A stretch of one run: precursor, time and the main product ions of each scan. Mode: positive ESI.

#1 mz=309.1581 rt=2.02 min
pico 129.0263 intens. 390; pico 151.0406 intens. 180; pico 169.0502 intens. 71; pico 173.0518 intens. 225; pico 181.0504 intens. 709; pico 182.0526 intens. 122; pico 225.0764 intens. 832; pico 226.0791 intens. 109; pico 231.0657 intens. 246; pico 242.0589 intens. 98; pico 260.0682 intens. 178; pico 275.0609 intens. 91; pico 275.0924 intens. 999; pico 276.0925 intens. 149

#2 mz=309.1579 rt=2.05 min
pico 129.0261 intens. 543; pico 151.0399 intens. 276; pico 153.0537 intens. 59; pico 169.0512 intens. 60; pico 173.0539 intens. 235; pico 181.0500 intens. 706; pico 225.0765 intens. 872; pico 231.0664 intens. 304; pico 232.0688 intens. 68; pico 242.0587 intens. 112; pico 260.0683 intens. 181; pico 275.0922 intens. 999; pico 276.0965 intens. 168; pico 280.1212 intens. 89

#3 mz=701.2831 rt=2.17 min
pico 644.0023 intens. 145; pico 701.2827 intens. 999

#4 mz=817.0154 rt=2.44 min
pico 163.0159 intens. 15; pico 221.0191 intens. 106; pico 223.0180 intens. 27; pico 238.9853 intens. 92; pico 240.9815 intens. 59; pico 326.9818 intens. 11; pico 416.9936 intens. 14; pico 419.0041 intens. 999; pico 420.0071 intens. 151; pico 421.0011 intens. 919; pico 422.0048 intens. 118; pico 422.9990 intens. 244; pico 424.0034 intens. 23; pico 424.9951 intens. 12

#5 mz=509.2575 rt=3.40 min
pico 180.1019 intens. 23; pico 451.2527 intens. 207; pico 452.2552 intens. 45; pico 453.2581 intens. 8; pico 509.2571 intens. 999

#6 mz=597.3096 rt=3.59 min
pico 158.1178 intens. 16; pico 180.1034 intens. 9; pico 292.0945 intens. 20; pico 343.1640 intens. 6; pico 344.1700 intens. 8; pico 375.2664 intens. 7; pico 539.3042 intens. 105; pico 540.3091 intens. 23; pico 541.3033 intens. 7; pico 591.4152 intens. 12; pico 595.3461 intens. 9; pico 597.3095 intens. 999

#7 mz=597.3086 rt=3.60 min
pico 158.1195 intens. 24; pico 180.1005 intens. 43; pico 292.0959 intens. 137; pico 293.0966 intens. 30; pico 294.0911 intens. 18; pico 343.1670 intens. 29; pico 344.1699 intens. 39; pico 427.1929 intens. 18; pico 473.2106 intens. 18; pico 539.3063 intens. 83; pico 540.3062 intens. 21; pico 591.4231 intens. 49; pico 595.2988 intens. 20; pico 597.3097 intens. 999

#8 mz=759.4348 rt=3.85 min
pico 320.1658 intens. 5; pico 341.1497 intens. 6; pico 605.4297 intens. 7; pico 759.4349 intens. 999

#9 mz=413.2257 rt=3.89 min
pico 103.0753 intens. 75; pico 133.0859 intens. 34; pico 226.1085 intens. 41; pico 233.1184 intens. 116; pico 239.1182 intens. 32; pico 240.1258 intens. 65; pico 254.1239 intens. 106; pico 275.1284 intens. 44; pico 289.1182 intens. 38; pico 294.1359 intens. 62; pico 299.1372 intens. 42; pico 410.2181 intens. 29; pico 410.7180 intens. 49; pico 413.2252 intens. 999

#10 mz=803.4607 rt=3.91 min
pico 86.0970 intens. 6; pico 124.0764 intens. 6; pico 126.0938 intens. 5; pico 147.1013 intens. 7; pico 155.0702 intens. 6; pico 166.0861 intens. 7; pico 180.1028 intens. 17; pico 303.1738 intens. 13; pico 589.3060 intens. 5; pico 783.4029 intens. 8; pico 800.4036 intens. 6; pico 801.3530 intens. 7; pico 803.4609 intens. 999

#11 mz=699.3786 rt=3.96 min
pico 89.0596 intens. 28; pico 133.0863 intens. 53; pico 177.1117 intens. 15; pico 349.1819 intens. 15; pico 393.2081 intens. 17; pico 437.2370 intens. 17; pico 450.1667 intens. 11; pico 481.2603 intens. 21; pico 525.2896 intens. 17; pico 569.3142 intens. 13; pico 696.3679 intens. 83; pico 696.8715 intens. 54; pico 697.3692 intens. 25; pico 699.3768 intens. 999

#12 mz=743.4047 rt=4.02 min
pico 89.0601 intens. 24; pico 133.0858 intens. 43; pico 177.1126 intens. 17; pico 305.1575 intens. 10; pico 349.1834 intens. 17; pico 393.2108 intens. 12; pico 437.2350 intens. 20; pico 481.2602 intens. 20; pico 525.2857 intens. 20; pico 569.3148 intens. 15; pico 740.3945 intens. 67; pico 740.8966 intens. 58; pico 741.3967 intens. 30; pico 743.4031 intens. 999

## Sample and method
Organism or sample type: Homo sapiens
Acquired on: maXis
Preparation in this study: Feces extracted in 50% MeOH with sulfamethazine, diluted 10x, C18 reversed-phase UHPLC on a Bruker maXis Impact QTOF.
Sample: method: C18 RP-UHPLC, Bruker maXis Impact; material: feces; extract: 50% methanol; treatment: no buffer; clinical group: HIV infection with opioid and methamphetamine addiction
Title: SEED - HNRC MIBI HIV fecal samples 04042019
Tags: CMI, SEED, HIV, fecal, Human
Accession: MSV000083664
